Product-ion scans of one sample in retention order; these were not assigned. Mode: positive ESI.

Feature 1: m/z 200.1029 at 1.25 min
[
107.0612 -> 2
124.0880 -> 5
150.0675 -> 7
168.0769 -> 33
182.0927 -> 62
200.1031 -> 100
]

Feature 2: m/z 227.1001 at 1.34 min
[
76.9228 -> 5
90.9775 -> 69
158.9654 -> 13
174.1812 -> 5
192.9126 -> 5
227.1005 -> 100
]

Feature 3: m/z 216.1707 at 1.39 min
[
80.9488 -> 25
85.8804 -> 22
116.1022 -> 19
211.8197 -> 100
212.9865 -> 20
]

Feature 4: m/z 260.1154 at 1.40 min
[
60.8980 -> 2
65.0273 -> 2
198.0797 -> 3
205.8574 -> 2
212.7729 -> 3
212.7847 -> 4
217.1054 -> 2
242.1050 -> 8
260.1156 -> 100
]

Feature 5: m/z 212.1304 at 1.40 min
[
89.0598 -> 38
107.0704 -> 5
133.0861 -> 33
151.0967 -> 5
159.0825 -> 10
177.1123 -> 8
195.1229 -> 100
]

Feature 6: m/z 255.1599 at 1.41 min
[
86.8814 -> 4
114.0607 -> 43
115.0567 -> 5
133.0872 -> 4
145.8698 -> 3
158.0862 -> 44
159.0837 -> 15
163.1209 -> 3
202.1123 -> 100
203.1087 -> 16
204.2146 -> 3
214.0406 -> 10
220.1233 -> 17
239.1502 -> 5
243.2465 -> 4
]

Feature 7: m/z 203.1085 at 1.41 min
[
71.0499 -> 10
89.0412 -> 5
112.0571 -> 3
115.0572 -> 100
133.0680 -> 15
159.0827 -> 11
]

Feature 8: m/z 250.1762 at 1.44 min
[
65.9734 -> 3
86.1121 -> 3
141.0671 -> 14
173.0922 -> 100
205.1198 -> 4
212.9933 -> 12
228.9043 -> 3
250.1796 -> 5
]

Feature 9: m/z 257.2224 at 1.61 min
[
100.1130 -> 43
170.1541 -> 63
187.1823 -> 56
240.1956 -> 66
257.2225 -> 100
]

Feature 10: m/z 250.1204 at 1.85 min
[
57.0341 -> 4
71.0498 -> 17
186.8334 -> 3
189.1042 -> 100
]

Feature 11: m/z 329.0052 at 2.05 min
[
98.9850 -> 100
116.9960 -> 3
174.9923 -> 25
176.9908 -> 16
252.9990 -> 6
274.8298 -> 3
]

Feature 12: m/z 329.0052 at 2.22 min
[
98.9850 -> 100
174.9923 -> 30
176.9893 -> 17
252.9991 -> 5
]

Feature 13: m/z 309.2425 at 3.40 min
[
57.0750 -> 5
64.9220 -> 6
85.9409 -> 6
135.8571 -> 7
154.1161 -> 6
165.0917 -> 14
187.1824 -> 6
197.1872 -> 6
221.1541 -> 100
237.2112 -> 6
291.2319 -> 94
]

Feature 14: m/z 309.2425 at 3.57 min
[
71.9068 -> 3
73.9588 -> 4
91.0454 -> 4
119.8969 -> 4
141.0755 -> 4
149.9119 -> 4
165.0925 -> 15
221.1539 -> 92
273.2444 -> 4
291.2321 -> 100
]

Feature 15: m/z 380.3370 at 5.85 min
[
89.0605 -> 25
107.0711 -> 3
133.0863 -> 29
177.1136 -> 7
195.1230 -> 100
210.7884 -> 14
]

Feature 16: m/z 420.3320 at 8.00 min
[
57.0705 -> 3
171.1380 -> 100
172.1414 -> 76
210.2232 -> 13
]

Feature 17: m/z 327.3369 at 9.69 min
[
50.0674 -> 5
98.9851 -> 100
101.0528 -> 5
168.0610 -> 6
174.9939 -> 47
177.1187 -> 6
210.8472 -> 15
210.8593 -> 21
219.1245 -> 7
]

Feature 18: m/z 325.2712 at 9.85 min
[
139.9966 -> 6
142.1602 -> 5
165.8969 -> 5
186.8269 -> 5
210.2473 -> 32
211.9340 -> 4
228.2417 -> 6
273.1879 -> 13
325.2715 -> 100
]

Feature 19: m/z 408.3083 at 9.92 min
[
55.9665 -> 3
81.0193 -> 83
89.0604 -> 9
94.0271 -> 18
108.0426 -> 5
122.0587 -> 7
136.0742 -> 9
150.0903 -> 14
154.0101 -> 4
164.1059 -> 18
178.1220 -> 15
192.1374 -> 12
206.1519 -> 19
221.1752 -> 27
232.9543 -> 4
236.1638 -> 8
248.1641 -> 9
250.1781 -> 100
264.7217 -> 4
266.1732 -> 28
270.8592 -> 4
406.2946 -> 6
]

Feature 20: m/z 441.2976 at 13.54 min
[
53.9611 -> 5
54.0293 -> 5
58.0284 -> 5
169.9227 -> 6
182.8024 -> 5
269.7974 -> 5
310.7128 -> 5
357.1521 -> 6
441.2981 -> 100
]

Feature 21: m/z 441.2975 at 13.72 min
[
57.0483 -> 6
69.9063 -> 5
71.9445 -> 6
210.7666 -> 30
213.7841 -> 6
315.1592 -> 10
320.3673 -> 6
441.2981 -> 100
]

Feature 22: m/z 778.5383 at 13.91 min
[
60.3874 -> 5
68.5058 -> 5
70.7132 -> 5
71.6771 -> 7
81.4739 -> 5
83.4645 -> 6
92.6490 -> 6
112.7208 -> 5
151.4210 -> 5
184.0737 -> 100
185.0780 -> 11
185.4280 -> 6
213.4821 -> 15
303.4214 -> 8
339.9222 -> 6
473.6381 -> 7
]

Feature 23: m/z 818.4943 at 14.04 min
[
117.9095 -> 4
120.9667 -> 9
121.8814 -> 5
124.0375 -> 7
126.9506 -> 6
131.8965 -> 6
151.8239 -> 5
199.9390 -> 4
207.1195 -> 5
222.0143 -> 100
227.0657 -> 5
449.9307 -> 5
597.4909 -> 13
619.4708 -> 6
647.4733 -> 5
662.4251 -> 6
]

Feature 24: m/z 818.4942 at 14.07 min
[
59.0271 -> 5
73.9601 -> 5
98.0059 -> 5
120.9669 -> 11
192.1869 -> 5
211.2665 -> 8
212.9913 -> 5
222.0142 -> 100
223.0181 -> 8
362.4088 -> 6
431.2450 -> 5
455.9146 -> 6
502.7409 -> 6
512.4424 -> 6
570.1004 -> 6
580.1002 -> 6
582.2581 -> 6
620.4769 -> 6
762.7140 -> 7
769.0529 -> 5
]

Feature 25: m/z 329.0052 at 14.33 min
[
64.0722 -> 4
98.9850 -> 100
174.9927 -> 34
176.9906 -> 17
191.2386 -> 4
270.7278 -> 4
308.3136 -> 4
325.9157 -> 4
]

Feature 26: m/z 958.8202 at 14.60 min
[
109.0321 -> 3
184.0737 -> 100
185.0784 -> 11
186.8146 -> 4
211.2639 -> 4
225.9133 -> 3
355.8550 -> 4
468.2752 -> 4
630.1910 -> 4
635.6711 -> 3
694.2178 -> 4
744.7551 -> 4
]

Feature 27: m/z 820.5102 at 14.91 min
[
57.9904 -> 5
69.8844 -> 5
112.9531 -> 6
120.9671 -> 14
153.8666 -> 6
213.1938 -> 16
219.8155 -> 6
222.0142 -> 100
333.7127 -> 6
584.8940 -> 6
621.4891 -> 14
]

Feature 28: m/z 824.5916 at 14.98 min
[
66.9726 -> 5
108.1068 -> 4
172.9193 -> 4
184.0737 -> 100
189.0915 -> 5
258.7643 -> 4
269.8178 -> 5
551.5085 -> 20
571.3281 -> 5
740.6407 -> 5
]

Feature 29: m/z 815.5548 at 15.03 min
[
102.0560 -> 9
110.0476 -> 6
365.2130 -> 6
546.5347 -> 7
575.5671 -> 6
583.9210 -> 6
599.5069 -> 14
600.5082 -> 100
644.3889 -> 6
]

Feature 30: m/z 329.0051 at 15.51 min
[
55.0084 -> 4
66.0266 -> 4
98.9850 -> 100
159.1364 -> 5
174.9923 -> 28
176.9907 -> 12
323.2222 -> 5
]

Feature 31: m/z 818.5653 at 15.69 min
[
95.0862 -> 5
102.0558 -> 24
106.9071 -> 4
239.2393 -> 7
313.2448 -> 5
571.1896 -> 4
575.5040 -> 100
576.5117 -> 18
603.5303 -> 5
603.7827 -> 4
688.9630 -> 5
694.1470 -> 7
]

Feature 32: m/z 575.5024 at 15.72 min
[
57.0706 -> 8
67.0548 -> 13
69.0706 -> 6
71.0680 -> 6
71.0860 -> 12
81.0707 -> 23
83.0860 -> 12
85.1017 -> 7
95.0864 -> 25
97.1019 -> 8
109.1023 -> 24
112.1095 -> 6
121.1020 -> 8
123.1179 -> 20
135.1182 -> 7
137.1336 -> 6
161.1337 -> 7
175.1491 -> 6
239.2393 -> 21
245.2280 -> 7
263.2383 -> 14
284.7510 -> 6
299.1567 -> 7
319.0332 -> 6
441.8602 -> 6
508.7289 -> 7
526.4985 -> 7
575.5040 -> 100
]

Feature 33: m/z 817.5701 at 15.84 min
[
66.9449 -> 4
81.0706 -> 3
102.0558 -> 13
601.5169 -> 13
602.5231 -> 100
]

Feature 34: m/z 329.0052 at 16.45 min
[
94.9805 -> 5
98.9851 -> 100
117.1327 -> 4
174.9923 -> 31
176.9909 -> 19
199.1462 -> 4
206.2616 -> 4
214.7474 -> 4
245.7323 -> 4
321.0308 -> 4
]

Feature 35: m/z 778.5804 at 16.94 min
[
141.1605 -> 6
202.0390 -> 6
299.2460 -> 7
344.3233 -> 6
394.3162 -> 7
440.8283 -> 6
778.5806 -> 100
]

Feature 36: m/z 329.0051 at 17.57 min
[
98.9849 -> 100
174.9923 -> 31
176.9894 -> 14
251.0020 -> 4
252.9997 -> 5
]

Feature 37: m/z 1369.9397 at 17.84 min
[
188.9398 -> 3
273.1709 -> 3
495.2664 -> 14
551.3290 -> 52
598.4290 -> 4
607.3920 -> 99
608.3944 -> 6
663.4543 -> 100
664.4584 -> 8
696.3264 -> 5
934.8372 -> 3
1305.4185 -> 3
1360.5717 -> 4
]

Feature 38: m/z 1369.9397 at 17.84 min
[
119.9903 -> 5
151.8491 -> 5
178.9607 -> 6
184.1517 -> 6
227.1196 -> 6
270.1787 -> 5
314.0057 -> 5
495.2651 -> 16
551.3293 -> 49
552.3336 -> 45
607.3913 -> 100
608.3946 -> 75
608.4442 -> 8
663.4554 -> 100
664.4583 -> 91
696.1367 -> 9
1118.9873 -> 6
1260.7520 -> 7
]

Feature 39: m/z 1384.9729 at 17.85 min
[
119.0171 -> 6
135.1703 -> 5
316.1494 -> 6
339.6617 -> 6
392.9912 -> 6
396.7113 -> 6
543.4976 -> 6
551.3298 -> 49
585.1521 -> 7
607.3372 -> 8
607.3917 -> 100
663.4548 -> 88
722.5300 -> 7
750.6269 -> 6
1000.8818 -> 6
1133.8274 -> 7
]

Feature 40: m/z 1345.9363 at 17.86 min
[
104.9637 -> 4
116.9098 -> 4
235.0973 -> 4
328.7514 -> 4
495.2659 -> 9
496.2689 -> 14
497.2723 -> 9
551.3292 -> 31
552.3323 -> 47
553.3358 -> 41
554.3382 -> 10
562.5437 -> 5
607.3919 -> 39
608.3950 -> 100
609.3989 -> 74
610.4003 -> 23
663.4555 -> 25
664.4582 -> 72
665.4604 -> 64
666.4641 -> 25
696.4182 -> 5
696.4908 -> 4
]

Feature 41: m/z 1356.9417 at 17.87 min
[
106.9104 -> 4
120.8409 -> 4
174.9823 -> 4
205.0036 -> 4
250.8507 -> 4
477.9507 -> 4
495.2668 -> 12
551.3287 -> 48
607.3920 -> 100
663.4540 -> 94
675.2137 -> 4
802.2184 -> 5
]

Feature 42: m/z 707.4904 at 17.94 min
[
56.0788 -> 3
76.9539 -> 5
78.0337 -> 3
106.0077 -> 4
113.0922 -> 3
288.8163 -> 4
341.6569 -> 4
356.7867 -> 4
374.3207 -> 3
464.5031 -> 4
495.2659 -> 34
496.2713 -> 4
507.1957 -> 3
526.6757 -> 4
551.3297 -> 100
552.3354 -> 7
606.9230 -> 4
607.3919 -> 77
663.4536 -> 32
]

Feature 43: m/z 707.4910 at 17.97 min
[
61.9400 -> 4
77.8788 -> 4
115.9903 -> 4
184.9251 -> 4
234.8326 -> 4
401.3833 -> 4
458.5326 -> 4
479.7662 -> 4
495.2664 -> 41
551.3292 -> 100
552.3331 -> 6
607.3917 -> 94
608.3953 -> 6
663.4543 -> 31
]

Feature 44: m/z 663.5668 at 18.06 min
[
55.0278 -> 3
439.2045 -> 8
495.2664 -> 100
551.3295 -> 83
607.3917 -> 31
]

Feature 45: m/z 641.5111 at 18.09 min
[
144.8977 -> 5
147.6485 -> 5
209.4238 -> 50
303.4190 -> 13
312.4577 -> 5
320.4758 -> 4
641.5120 -> 100
]

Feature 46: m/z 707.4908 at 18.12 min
[
64.8950 -> 5
68.0074 -> 5
82.0825 -> 5
98.9695 -> 5
172.0909 -> 6
175.8192 -> 4
184.8214 -> 5
238.1719 -> 5
315.3513 -> 5
387.3625 -> 6
485.7360 -> 6
495.2675 -> 25
551.3297 -> 100
551.3735 -> 8
607.3919 -> 84
645.0222 -> 5
663.4539 -> 28
]

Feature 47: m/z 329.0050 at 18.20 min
[
84.0258 -> 4
98.9850 -> 100
116.9951 -> 4
147.8889 -> 3
174.9924 -> 36
176.9908 -> 15
222.9727 -> 4
277.9555 -> 4
]

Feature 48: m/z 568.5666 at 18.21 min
[
120.0537 -> 3
209.2647 -> 3
224.2713 -> 4
255.9852 -> 3
257.9090 -> 4
266.2868 -> 14
267.9480 -> 4
283.3041 -> 3
284.2947 -> 35
290.0829 -> 3
302.3082 -> 14
441.1719 -> 3
448.4855 -> 3
550.5569 -> 100
]

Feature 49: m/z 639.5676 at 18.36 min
[
63.9238 -> 4
73.0828 -> 5
95.0862 -> 5
97.1022 -> 5
118.9437 -> 5
232.1926 -> 5
339.2896 -> 92
340.2931 -> 100
500.8508 -> 6
560.5520 -> 5
604.5381 -> 70
]

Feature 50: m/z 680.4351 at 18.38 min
[
60.0815 -> 6
495.2664 -> 41
511.2471 -> 7
512.2464 -> 14
551.3292 -> 100
607.3915 -> 85
663.4554 -> 25
]

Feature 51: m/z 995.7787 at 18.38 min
[
109.9177 -> 5
123.1181 -> 5
142.1409 -> 5
187.9118 -> 5
262.1193 -> 5
282.2812 -> 11
306.2794 -> 100
308.2961 -> 5
326.0724 -> 5
338.8665 -> 6
491.8674 -> 5
575.5043 -> 66
599.5059 -> 7
781.1722 -> 5
833.5506 -> 6
]

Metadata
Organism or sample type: Komagataella phaffii
Instrument: Q Exactive HF
Sample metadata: extract: lipid extract; method: reverse phase C18 (HSS T3), positive mode, Q Exactive HF
Study: Komagataella phaffii lipids RP 27min
